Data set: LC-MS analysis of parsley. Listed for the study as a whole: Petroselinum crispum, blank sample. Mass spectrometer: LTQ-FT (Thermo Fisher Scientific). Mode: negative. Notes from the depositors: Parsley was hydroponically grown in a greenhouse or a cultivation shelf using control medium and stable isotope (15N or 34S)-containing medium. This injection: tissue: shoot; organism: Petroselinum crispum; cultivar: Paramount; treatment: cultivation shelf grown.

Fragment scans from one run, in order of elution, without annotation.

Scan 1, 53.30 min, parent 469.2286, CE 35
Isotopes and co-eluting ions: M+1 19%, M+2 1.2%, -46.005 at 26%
423.2928/1000

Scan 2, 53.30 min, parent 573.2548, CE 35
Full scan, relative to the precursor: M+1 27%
172.9412/136
174.9461/169
178.7843/26
190.9964/142
217.0922/41
235.2007/144
303.1482/40
335.1342/48
337.2482/73
393.3730/97
397.7567/26
437.3284/46
455.3286/158
467.2460/70
473.2660/38
480.2315/26
513.2634/370
529.1668/1000
537.2540/71
544.3628/56
555.2868/791
564.5540/35

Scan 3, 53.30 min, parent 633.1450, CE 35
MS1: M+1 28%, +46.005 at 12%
214.2108/149
221.0697/231
411.1526/181
469.2589/346
471.3759/224
474.1522/177
489.3831/195
490.2600/178
501.4076/197
509.4083/257
531.3210/148
532.1666/225
546.2267/304
547.8841/186
571.8165/175
572.5734/160
586.2336/196
588.3143/169
590.2015/256
615.5596/1000
616.4583/504
624.8596/157

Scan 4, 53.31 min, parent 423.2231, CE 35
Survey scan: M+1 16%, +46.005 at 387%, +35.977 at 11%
143.1187/10
158.9284/12
161.0033/129
233.0864/32
291.2088/1000
409.2305/10

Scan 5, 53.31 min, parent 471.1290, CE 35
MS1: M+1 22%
144.9967/38
162.9590/458
221.0481/10
248.9322/11
307.1177/880
325.1832/183
423.3399/101
424.2911/1000
425.3089/103
427.1719/570
453.4584/17

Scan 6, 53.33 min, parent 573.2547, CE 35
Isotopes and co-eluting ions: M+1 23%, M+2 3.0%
175.0513/50
190.9420/70
192.9648/43
215.2057/56
235.2229/35
301.1116/31
310.0161/18
331.2436/18
335.2736/33
365.1378/43
397.2944/25
405.1086/37
419.4172/17
453.3389/32
454.9320/38
455.5488/91
485.3056/78
493.3640/25
513.3597/236
527.5331/34
529.2554/1000
555.3358/453

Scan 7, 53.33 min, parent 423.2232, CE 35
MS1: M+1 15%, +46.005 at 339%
125.0033/13
161.0290/103
233.0982/29
291.1713/1000
292.9677/15
409.1765/10

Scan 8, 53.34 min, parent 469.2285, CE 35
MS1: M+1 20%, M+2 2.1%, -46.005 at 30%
423.2664/207
424.3328/1000
452.3987/13

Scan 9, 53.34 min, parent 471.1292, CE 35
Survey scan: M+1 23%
145.0443/45
163.0019/471
221.1513/28
289.1758/12
307.0952/1000
325.2140/218
349.1644/10
424.3139/856
425.2797/94
427.2646/619

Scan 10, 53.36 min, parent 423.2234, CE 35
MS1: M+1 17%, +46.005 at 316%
158.9515/12
161.0021/115
233.1343/12
291.1912/1000
293.0491/20
409.1104/12

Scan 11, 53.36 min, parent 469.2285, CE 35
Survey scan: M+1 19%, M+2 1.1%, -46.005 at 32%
325.1036/11
368.2753/13
423.3552/531
424.3776/1000
427.1525/12
452.2031/21

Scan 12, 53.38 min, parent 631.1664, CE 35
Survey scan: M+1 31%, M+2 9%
221.0523/82
251.1524/25
287.1317/19
305.0701/17
323.2155/59
325.1368/119
365.2649/57
391.1717/15
405.2505/55
409.3083/54
467.2734/143
469.1697/1000
485.2555/29
487.3019/386
525.2684/26
529.2364/157
569.2657/331
571.2507/37
587.4304/56
589.4293/25
612.3232/34
613.3406/196

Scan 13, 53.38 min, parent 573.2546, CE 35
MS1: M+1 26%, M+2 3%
172.9475/90
175.0142/289
191.0555/28
235.1249/90
335.0547/30
366.0419/29
455.2878/210
456.2894/120
468.4825/55
472.4468/39
487.9861/63
493.6035/64
498.0348/30
513.2766/373
514.3358/78
529.5628/99
530.3019/1000
537.2425/65
538.3709/78
542.3680/119
555.3118/562
556.4033/417

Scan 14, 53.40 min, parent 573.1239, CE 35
173.1326/22
174.9159/14
249.2448/17
335.3120/12
365.0954/22
408.2621/11
437.4193/13
450.3157/12
453.4359/14
455.4559/24
476.2771/12
487.2794/28
513.2722/132
529.1914/1000
529.8104/14
550.9109/13
555.2783/68

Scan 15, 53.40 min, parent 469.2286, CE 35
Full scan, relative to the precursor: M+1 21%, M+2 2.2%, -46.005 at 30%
423.2840/229
424.3007/1000
452.3255/30

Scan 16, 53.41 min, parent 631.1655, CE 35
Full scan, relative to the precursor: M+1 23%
221.1055/56
251.1122/15
287.0970/33
323.1750/59
325.1674/74
365.2396/29
367.2850/25
405.1895/46
409.3348/36
467.1850/104
469.2037/1000
487.1434/357
506.3029/15
525.3705/34
529.2001/163
569.2012/367
571.1992/43
586.7706/28
587.4220/44
589.2689/30
612.2346/34
613.3909/155

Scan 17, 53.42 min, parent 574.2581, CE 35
165.8740/21
172.9829/14
175.0443/13
193.1405/11
366.1736/10
455.5162/25
472.3809/14
488.3041/48
513.2950/56
514.4006/14
530.1411/1000
538.5304/11
542.3024/29
555.3392/59
556.3840/102

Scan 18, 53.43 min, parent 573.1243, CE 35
365.1420/16
485.2947/12
487.2758/37
513.3936/17
529.1761/1000
555.4467/27

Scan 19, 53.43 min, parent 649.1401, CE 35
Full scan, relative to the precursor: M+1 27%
261.0380/18
313.9810/17
343.1430/27
439.3666/37
455.2148/38
472.3827/21
473.3997/1000
474.4042/275
477.5533/18
491.5721/42
505.3909/40
516.4894/27
517.5612/18
530.3564/16
553.3680/25
588.6048/19
589.5709/38
606.4197/82
613.2563/18
614.2902/30
631.3469/215
632.4124/73

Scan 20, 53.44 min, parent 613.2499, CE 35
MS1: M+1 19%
193.0655/733
205.2466/37
235.0239/203
257.1676/93
275.2498/1000
306.0448/78
337.2062/665
355.1310/225
433.1630/33
507.3025/240
513.0422/34
550.6509/44
551.4532/52
553.2807/112
557.3525/524
565.2820/96
567.1341/44
569.3047/392
585.4693/81
587.2089/150
594.0840/53
595.4072/318

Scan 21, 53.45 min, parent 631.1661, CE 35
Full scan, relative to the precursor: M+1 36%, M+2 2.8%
221.1653/31
259.0798/18
287.2112/24
323.2025/49
325.2068/106
365.2026/25
367.2805/22
405.2775/47
409.0571/25
451.3008/18
467.2416/83
469.1870/1000
485.3438/24
487.2146/216
506.3172/29
525.2245/32
529.3221/161
569.2392/318
571.1434/37
586.5294/23
587.2842/68
613.3892/144

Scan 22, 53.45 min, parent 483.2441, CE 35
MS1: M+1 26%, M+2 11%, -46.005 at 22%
437.2609/1000

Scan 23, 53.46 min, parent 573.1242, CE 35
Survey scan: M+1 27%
365.2634/21
487.2772/35
529.1957/1000
555.3932/13

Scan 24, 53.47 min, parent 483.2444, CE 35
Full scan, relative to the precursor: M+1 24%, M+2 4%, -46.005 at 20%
437.2874/1000

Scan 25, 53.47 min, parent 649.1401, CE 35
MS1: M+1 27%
334.1288/24
431.3147/28
473.3859/1000
474.3876/240
475.2721/37
510.5980/32
517.4393/41
519.6522/38
524.2227/39
531.4269/51
550.3985/23
551.2521/21
572.4122/22
574.0697/39
588.3016/71
590.4532/62
605.2961/49
606.4604/131
607.4478/22
614.4769/41
631.4810/217
632.2264/146

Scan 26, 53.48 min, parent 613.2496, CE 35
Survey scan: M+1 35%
193.0792/566
235.0680/242
247.0854/29
256.3100/34
257.0289/36
275.2270/1000
277.1996/43
306.2295/42
337.2009/659
355.1116/213
357.3024/48
369.4216/61
507.3859/318
511.2783/31
527.4239/145
551.3818/88
553.3210/35
557.3575/617
565.4312/120
569.3307/273
592.4155/32
595.3062/131

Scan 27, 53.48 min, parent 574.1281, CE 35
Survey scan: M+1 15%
166.0326/26
174.9659/22
235.1313/12
365.1708/21
472.2404/40
487.0565/27
488.3284/26
513.3250/35
514.4822/11
529.2585/564
530.2228/1000
555.2672/38
556.3380/35

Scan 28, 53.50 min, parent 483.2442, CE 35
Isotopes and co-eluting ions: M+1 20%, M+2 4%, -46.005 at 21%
437.2514/1000

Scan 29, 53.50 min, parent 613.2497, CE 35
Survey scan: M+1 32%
175.1283/41
192.9771/589
235.1368/249
247.1840/36
257.3196/34
275.2737/1000
306.2651/51
312.9714/57
337.2497/842
355.0692/239
369.2880/123
507.2780/327
511.3100/44
517.2026/45
527.4897/50
551.5043/53
553.3758/38
557.3846/580
564.9160/66
565.5212/149
569.3710/330
595.4069/99

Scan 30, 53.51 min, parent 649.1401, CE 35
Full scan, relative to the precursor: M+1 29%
312.8549/43
473.3208/1000
474.3869/222
482.2404/41
533.4179/86
544.2188/52
550.5299/77
561.5116/37
563.6782/46
582.5901/37
584.3914/46
589.3841/46
596.5744/40
605.3263/118
606.1953/291
613.3736/45
614.4779/143
618.3781/91
627.9535/83
631.3347/415
632.3422/325
633.4071/38

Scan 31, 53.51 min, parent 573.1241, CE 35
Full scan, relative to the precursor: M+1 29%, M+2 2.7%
166.0278/22
365.1448/12
366.1431/13
455.2569/10
472.0050/28
487.2865/23
488.2186/32
529.2358/312
530.2557/1000
555.4458/21
556.5847/17

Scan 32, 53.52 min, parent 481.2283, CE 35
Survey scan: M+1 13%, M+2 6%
157.0111/53
161.0120/175
175.0112/225
228.9687/61
305.2476/645
335.3232/48
345.0927/86
349.0067/42
363.3763/216
401.4528/65
402.2206/43
403.1274/66
419.2892/179
421.3121/676
435.2835/391
436.2611/50
437.3547/71
438.4378/57
445.5101/38
462.1577/51
463.2963/1000
464.3003/48

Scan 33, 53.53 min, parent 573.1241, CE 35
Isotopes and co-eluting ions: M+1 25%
166.0059/27
366.3547/16
455.4660/14
472.3768/16
487.1600/10
488.2587/51
513.3409/21
529.3655/162
530.2924/1000
555.4417/26
556.3942/15

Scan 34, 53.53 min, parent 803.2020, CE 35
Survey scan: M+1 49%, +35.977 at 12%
587.2199/38
605.3330/40
756.9183/15
759.2520/1000
785.3675/21

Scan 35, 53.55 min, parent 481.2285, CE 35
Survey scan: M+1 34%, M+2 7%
157.0383/147
158.9524/157
161.0893/273
172.8889/97
175.0301/620
231.1073/91
253.0950/128
287.3429/120
305.2418/760
327.3204/146
363.3570/428
385.0822/79
391.4129/91
401.4584/188
403.2268/160
419.0579/385
421.2394/220
435.3719/695
437.2622/138
445.2715/211
462.4361/350
463.2815/1000

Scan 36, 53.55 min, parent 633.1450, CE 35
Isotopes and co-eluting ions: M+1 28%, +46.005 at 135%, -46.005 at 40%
306.1086/83
324.7567/113
325.9990/71
443.7441/60
467.1305/58
468.4747/71
469.2245/280
470.2062/1000
471.2369/225
487.3895/89
488.3437/132
489.2101/78
508.3745/72
531.3157/70
545.3304/170
570.2370/318
571.2670/170
586.4794/83
588.7272/157
589.3508/211
614.3584/424
615.3234/348

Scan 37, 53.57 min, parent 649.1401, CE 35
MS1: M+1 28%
313.2515/111
337.1747/63
445.4705/66
473.4047/647
485.2396/55
523.5677/69
550.1910/133
561.0283/64
563.4299/64
583.1922/66
586.0392/169
587.4186/168
588.3630/166
589.5338/69
605.2617/1000
612.3162/77
613.2881/82
617.4398/142
619.3256/56
621.4058/68
630.4940/652
631.3652/331

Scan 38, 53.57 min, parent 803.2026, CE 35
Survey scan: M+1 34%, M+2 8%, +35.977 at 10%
587.3344/24
605.3259/16
759.3008/1000
771.5497/11
785.3496/17

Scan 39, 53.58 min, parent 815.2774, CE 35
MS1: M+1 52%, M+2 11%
241.0878/27
283.1924/37
325.2208/22
343.1654/160
489.2672/29
507.3306/1000
545.3728/24
549.3066/461
563.3016/69
573.2139/59
587.3422/56
591.3028/199
605.4283/28
615.2414/32
631.0914/36
633.2966/105
651.2567/85
770.2356/68
771.2919/95
792.8773/31
796.2916/27
797.3260/50

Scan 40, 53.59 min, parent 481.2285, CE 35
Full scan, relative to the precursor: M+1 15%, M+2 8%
157.1416/164
160.9316/82
163.0312/186
174.8509/280
187.0301/82
199.1741/118
230.2199/60
303.1163/65
305.2562/746
335.3269/100
349.0968/159
363.0723/59
375.4092/115
403.2065/210
419.2971/124
421.1775/774
435.1878/724
437.0697/204
451.0307/75
453.4394/66
463.2260/1000
464.1788/61

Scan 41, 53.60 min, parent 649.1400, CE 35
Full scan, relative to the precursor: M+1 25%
313.0355/138
436.4602/111
441.0726/77
472.6873/62
481.5635/200
492.4924/62
499.2252/110
505.3261/171
524.4598/88
557.4987/61
572.5488/66
587.5875/116
588.6046/136
589.4022/77
603.2586/119
605.3672/1000
611.9651/92
613.2869/169
616.5013/145
617.4164/170
630.4128/480
631.3010/656

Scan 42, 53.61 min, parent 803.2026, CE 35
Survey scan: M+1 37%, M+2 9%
759.2350/1000
785.1976/21

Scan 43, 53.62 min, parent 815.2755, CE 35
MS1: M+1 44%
283.2104/31
324.9353/29
343.1960/116
487.2399/38
489.1658/30
507.2670/1000
531.1439/24
545.2310/37
549.2156/486
563.3467/59
573.2397/37
587.2245/86
591.3116/181
605.3511/30
615.0391/39
631.1984/42
633.3470/46
651.3153/61
770.2384/73
771.2144/99
796.3036/23
797.4452/45

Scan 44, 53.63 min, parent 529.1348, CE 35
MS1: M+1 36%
163.0133/32
178.9819/12
349.1353/15
365.1666/1000
367.2275/19
397.3087/45
485.2105/279
511.3937/28

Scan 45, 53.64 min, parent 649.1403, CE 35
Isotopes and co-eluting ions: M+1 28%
279.1439/68
305.9977/41
313.1396/77
337.0930/65
419.3201/51
439.3271/75
441.3169/31
473.3885/271
499.2361/95
505.5552/57
523.0695/34
561.4245/66
563.3034/91
564.0073/67
587.2296/62
588.5882/43
589.4431/115
605.3260/1000
613.6159/70
627.3013/136
630.2745/224
631.3629/233

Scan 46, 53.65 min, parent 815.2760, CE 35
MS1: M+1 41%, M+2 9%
241.1813/36
283.2188/40
343.1490/163
385.3326/41
487.2423/26
489.2513/58
507.2225/1000
545.1938/31
549.2488/525
563.2697/58
564.1719/56
573.3274/69
587.3521/77
591.3193/184
615.3321/73
633.2499/76
641.5136/26
651.3571/75
770.2724/214
771.3327/102
796.3533/23
797.3408/26

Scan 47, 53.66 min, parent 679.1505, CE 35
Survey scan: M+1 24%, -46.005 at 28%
341.1145/18
342.9741/39
371.2866/23
399.1561/18
466.2266/46
502.1911/22
503.3989/51
510.1570/23
516.4012/33
521.2792/36
586.3640/36
605.2076/22
617.6823/64
618.4381/32
619.2184/48
635.3101/1000
643.2220/26
646.3246/61
647.2360/17
650.6589/19
660.4875/41
661.3517/89

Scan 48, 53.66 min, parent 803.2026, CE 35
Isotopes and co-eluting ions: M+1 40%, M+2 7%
587.3132/33
588.3332/19
605.3076/28
628.1138/12
659.5136/94
660.5577/14
661.3595/12
670.2813/20
683.3190/15
700.8162/12
701.6249/16
717.6959/10
741.3371/18
743.4929/12
759.2344/480
760.2727/1000
761.1235/10
771.3741/25
772.6801/25
785.3336/28
787.2868/13

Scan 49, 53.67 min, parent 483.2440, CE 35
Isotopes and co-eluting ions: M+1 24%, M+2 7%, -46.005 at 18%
437.2997/514
438.3645/1000
462.5258/29
465.2202/10

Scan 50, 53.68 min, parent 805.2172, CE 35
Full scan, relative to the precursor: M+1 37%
587.3004/27
605.2257/11
660.5746/11
743.2637/26
759.5506/47
760.4562/575
761.3366/1000
773.2271/12
786.3612/10

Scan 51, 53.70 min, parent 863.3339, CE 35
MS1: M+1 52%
255.2179/24
269.0664/492
299.1936/23
317.3142/73
323.0338/13
413.3536/14
431.1536/11
545.2553/1000
563.2598/507
575.4579/12
593.4216/161
743.4955/40
803.3367/362
818.4357/17
819.3795/43
827.4642/22
844.4214/12
845.4556/454

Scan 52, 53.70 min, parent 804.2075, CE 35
552.4641/10
587.1949/91
588.1947/34
605.3044/43
606.2866/19
628.3160/14
659.4277/42
660.6240/14
701.2823/29
741.5243/49
756.3575/16
759.2742/223
760.2473/1000
771.4451/23
772.5049/15
782.2269/22

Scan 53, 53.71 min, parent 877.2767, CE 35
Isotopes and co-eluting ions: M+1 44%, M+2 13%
545.3631/20
657.5030/12
791.1834/24
814.9750/16
831.3361/14
832.4586/117
833.3998/1000
854.9587/22
858.5707/12

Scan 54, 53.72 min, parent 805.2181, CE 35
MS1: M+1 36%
759.2680/12
760.4980/198
761.3176/1000

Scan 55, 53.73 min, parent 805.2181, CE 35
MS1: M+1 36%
545.3066/22
587.1961/32
588.1865/14
742.0187/15
759.3100/12
761.2892/1000
762.2940/306
773.2894/12
782.7463/12
787.7692/46
788.4716/13

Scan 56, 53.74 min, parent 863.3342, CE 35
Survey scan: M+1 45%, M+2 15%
257.2111/18
269.1303/398
299.2874/14
317.3256/68
413.2344/10
431.3112/26
545.3024/1000
563.3411/516
575.3607/16
587.2759/11
593.4764/180
743.4308/15
801.3840/12
803.3662/380
818.5011/21
819.4330/41
827.3435/30
844.8022/36
845.4766/466

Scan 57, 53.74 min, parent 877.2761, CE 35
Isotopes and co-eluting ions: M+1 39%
608.3406/10
830.3193/12
832.5043/83
833.4479/1000
858.4759/15
859.3069/16

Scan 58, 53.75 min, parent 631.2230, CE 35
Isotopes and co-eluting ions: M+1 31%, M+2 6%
213.1118/66
221.1426/561
251.1301/168
325.1766/96
381.1501/44
391.2065/44
409.2617/840
427.3022/141
469.1629/1000
487.1127/90
495.4062/87
506.3033/211
513.4538/51
529.3165/37
569.2825/218
571.4716/56
585.7892/38
587.3226/203
595.4201/41
609.3343/73
612.3456/94
613.3765/593

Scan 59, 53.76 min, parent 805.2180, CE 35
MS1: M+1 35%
761.3065/1000

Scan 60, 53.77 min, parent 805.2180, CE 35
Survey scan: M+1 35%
587.3165/11
761.2374/1000
762.2619/306
773.5511/11
775.5931/11
787.3147/18
788.5769/32

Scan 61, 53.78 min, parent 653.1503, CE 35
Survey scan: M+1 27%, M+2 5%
191.0374/56
209.0882/82
233.0157/11
240.1255/11
255.0577/16
271.0807/36
284.1012/61
285.1715/214
299.1586/549
339.2385/42
353.1649/1000
367.1600/14
447.1885/61
461.2379/62
477.4031/16
609.3892/11
635.4232/18

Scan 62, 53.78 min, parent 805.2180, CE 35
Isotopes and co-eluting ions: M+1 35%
269.7254/21
306.1919/27
315.2742/23
324.7487/24
453.2690/26
501.2274/24
507.4250/28
519.1444/61
529.2272/49
536.4683/24
602.3367/48
603.3941/27
644.7009/24
715.0487/20
758.4282/28
759.4865/64
761.2612/77
762.3327/646
763.4142/1000
775.6715/24
788.5231/71
789.7952/30

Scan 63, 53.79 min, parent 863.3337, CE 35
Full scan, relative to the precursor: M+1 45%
257.2100/18
269.1403/444
293.1095/12
317.3044/64
431.1566/33
491.4255/11
527.3610/11
545.2092/1000
563.2211/564
575.3726/14
587.2451/11
593.3172/211
725.4036/12
743.3372/20
801.5759/14
803.3916/373
818.5641/23
819.3146/52
827.2366/32
845.3288/476
